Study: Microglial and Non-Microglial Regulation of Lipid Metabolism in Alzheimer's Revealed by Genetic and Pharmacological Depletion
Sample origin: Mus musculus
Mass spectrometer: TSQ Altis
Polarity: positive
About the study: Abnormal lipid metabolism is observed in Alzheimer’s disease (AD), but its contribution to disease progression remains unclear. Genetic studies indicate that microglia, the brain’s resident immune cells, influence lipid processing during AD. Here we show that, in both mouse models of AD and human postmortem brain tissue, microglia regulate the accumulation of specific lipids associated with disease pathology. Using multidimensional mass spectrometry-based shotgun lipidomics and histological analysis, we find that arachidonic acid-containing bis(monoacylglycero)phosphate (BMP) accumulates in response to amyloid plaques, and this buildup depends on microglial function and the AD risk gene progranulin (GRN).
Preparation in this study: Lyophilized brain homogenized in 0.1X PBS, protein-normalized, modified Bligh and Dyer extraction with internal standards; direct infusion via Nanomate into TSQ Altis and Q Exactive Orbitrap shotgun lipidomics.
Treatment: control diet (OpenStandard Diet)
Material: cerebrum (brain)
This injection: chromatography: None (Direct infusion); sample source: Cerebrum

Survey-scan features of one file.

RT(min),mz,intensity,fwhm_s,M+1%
5.70,655.8,2.0e5,10,-
5.72,975.0,2.0e5,6,-
5.72,671.0,2.0e5,9,-
5.73,622.3,2.3e5,47,-
5.73,608.5,1.8e5,32,-
5.74,987.1,2.2e5,31,-
5.74,889.1,2.2e5,7,-
5.74,852.0,1.9e5,8,-
5.80,932.1,2.3e5,5,-
5.80,960.1,2.0e5,14,-
5.80,642.2,1.6e5,18,-
5.80,649.1,1.2e5,6,-
5.81,611.9,2.0e5,6,-
5.82,983.4,2.2e5,22,-
5.82,678.0,1.8e5,10,-
5.85,875.6,2.3e5,13,-
5.86,990.9,2.1e5,6,-
5.86,677.2,1.8e5,3,-
5.89,984.1,2.3e5,8,-
5.89,890.9,2.3e5,18,-
5.89,994.9,2.3e5,19,-
5.89,910.4,2.2e5,10,-
5.89,639.9,1.8e5,22,-
5.89,608.0,1.0e5,10,-
5.91,656.4,2.0e5,15,-
5.91,876.0,2.0e5,10,-
5.93,974.3,2.3e5,24,-
5.93,908.5,2.2e5,18,-
5.95,640.9,1.7e5,6,-
5.95,873.1,1.2e5,6,-
5.96,650.9,1.8e5,9,-
5.97,933.3,2.3e5,9,-
5.97,602.8,1.8e5,9,-
5.99,875.2,2.3e5,17,-
5.99,672.2,2.2e5,15,-
5.99,986.7,2.2e5,10,-
5.99,607.4,2.1e5,28,-
5.99,609.0,1.9e5,8,-
5.99,609.7,1.7e5,8,-
6.00,903.1,2.2e5,11,-
6.00,951.1,2.0e5,19,-
6.01,909.3,2.3e5,11,-
6.01,690.2,1.8e5,6,-
6.03,678.7,2.0e5,7,-
6.05,620.4,2.2e5,24,-
6.07,636.2,2.2e5,18,-
6.07,967.2,2.1e5,18,-
6.07,685.0,2.1e5,6,-
6.08,939.3,2.3e5,34,-
6.08,965.5,2.3e5,4,-
6.08,873.1,2.2e5,6,-
6.08,666.7,1.8e5,38,-
6.09,610.4,2.3e5,7,-
6.09,602.9,1.9e5,7,-
6.09,607.8,1.8e5,10,-
6.11,995.2,2.1e5,18,-
6.11,606.4,2.0e5,50,-
6.13,934.6,2.4e5,15,-
6.15,922.9,2.3e5,12,-
6.15,928.7,2.3e5,12,-
6.16,979.9,2.3e5,6,-
6.16,947.1,2.3e5,20,-
6.17,610.9,2.2e5,6,-
6.17,852.3,1.9e5,11,-
6.19,921.9,2.3e5,18,-
6.20,957.1,2.2e5,11,-
6.20,876.0,2.1e5,9,-
6.20,988.4,1.7e5,8,-
6.21,921.4,2.3e5,8,-
6.21,928.3,2.3e5,9,-
6.21,940.9,2.3e5,5,-
6.21,677.9,2.1e5,6,-
6.23,875.3,2.2e5,9,-
6.23,919.0,1.7e5,8,-
6.24,935.6,2.3e5,8,-
6.24,624.0,2.1e5,11,-
6.24,665.1,1.9e5,10,-
6.25,727.1,2.3e5,3,-
6.25,944.4,2.2e5,15,-
6.27,975.8,2.0e5,9,-
6.27,635.1,1.9e5,4,-
6.28,613.7,2.2e5,7,-
6.28,640.8,1.4e5,8,-
6.31,689.9,1.9e5,5,-
6.33,727.9,2.4e5,10,-
6.33,627.8,2.1e5,6,-
6.37,981.1,2.3e5,9,-
6.37,945.1,2.3e5,9,-
6.37,714.0,2.2e5,13,-
6.37,824.9,2.2e5,3,-
6.39,966.5,2.4e5,20,-
6.39,890.5,2.3e5,16,-
6.40,608.4,1.9e5,27,-
6.43,982.6,2.4e5,10,-
6.43,620.6,1.9e5,10,-
6.43,676.9,1.9e5,10,-
6.48,690.2,2.0e5,5,-
6.49,684.8,2.3e5,6,-
6.49,921.2,2.3e5,18,-
6.51,909.0,2.4e5,5,-
